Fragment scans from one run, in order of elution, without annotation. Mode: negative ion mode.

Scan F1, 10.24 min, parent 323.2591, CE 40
255.2330=10000
279.2693=6863
300.9737=5259
301.0161=1957
302.9899=1439
283.0045=1197
199.0010=979
216.9918=863
262.9967=798
80.0797=738

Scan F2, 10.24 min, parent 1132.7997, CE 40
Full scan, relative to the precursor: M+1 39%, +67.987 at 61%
301.0178=10000
300.9602=5757
711.9426=2783
435.7230=2717
252.7345=2605

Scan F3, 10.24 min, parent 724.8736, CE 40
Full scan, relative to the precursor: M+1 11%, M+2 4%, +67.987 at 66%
215.8942=10000
112.9857=4580
316.9502=2131
215.9199=1982
300.9807=1875
248.9622=1771
301.0129=1488
689.2767=1282
164.1949=1231
79.0611=1061

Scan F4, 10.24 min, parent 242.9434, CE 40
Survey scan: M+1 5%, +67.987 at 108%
174.9553=10000
146.9602=7090
118.9651=1504
160.9758=330

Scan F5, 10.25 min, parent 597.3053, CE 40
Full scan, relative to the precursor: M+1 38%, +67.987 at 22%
597.3052=10000
214.2665=7568
281.2487=5430
152.9953=3711
300.9885=2404
78.9585=2208
241.0140=1932
96.9691=822
460.9449=668
315.0496=607

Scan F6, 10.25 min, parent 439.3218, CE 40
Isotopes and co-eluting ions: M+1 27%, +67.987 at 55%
439.3247=10000
300.9859=2264
112.9856=912
154.1529=365
180.9743=354
175.9026=322
158.9618=307

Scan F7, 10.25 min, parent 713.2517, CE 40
214.8695=10000
300.9948=2446
279.2352=1719
253.2188=1418
152.9959=1179
280.2401=978
509.2923=977
78.9584=954
254.2216=841
185.8869=732

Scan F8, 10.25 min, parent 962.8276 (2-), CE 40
301.0102=10000
221.6513=6724
300.9571=4888
221.6721=3735
1126.5045=3662
235.0114=3586
710.5416=3440
188.5287=3372
289.6769=3125
256.5596=3088

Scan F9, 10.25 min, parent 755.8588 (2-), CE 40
300.9736=10000
301.0159=5907
710.3952=5871
279.2331=4812
280.2378=3859
320.9751=2281
119.0586=2205
140.3003=2149
540.8099=2121
234.6762=1877

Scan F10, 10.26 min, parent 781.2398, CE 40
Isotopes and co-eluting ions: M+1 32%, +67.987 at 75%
214.4477=10000
300.9845=2695
62.4187=1323
654.4314=859
64.1332=702
87.2738=657
131.0379=632

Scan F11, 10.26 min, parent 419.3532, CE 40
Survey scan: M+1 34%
419.3576=10000
151.0773=2041
136.0538=1505
300.9718=1206
301.0122=1003
374.7185=767
361.1643=611
290.9527=563
164.0762=515
55.0794=496

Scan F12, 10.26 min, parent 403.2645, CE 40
403.2635=10000
216.1639=4487
300.9862=1385
130.9447=1041
267.2373=1001
112.9856=925
115.9203=710
335.2229=659
227.1464=597
177.1304=551

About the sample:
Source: Triticum aestivum
Instrument: Thermo Q Exactive HF-X Orbitrap
Strain: Zhengmai 7698
Extract: 80% methanol
Material: grain
Method: negative polarity, C18
Sample: sample source: wheat grains; cultivar: ZM7698
Study: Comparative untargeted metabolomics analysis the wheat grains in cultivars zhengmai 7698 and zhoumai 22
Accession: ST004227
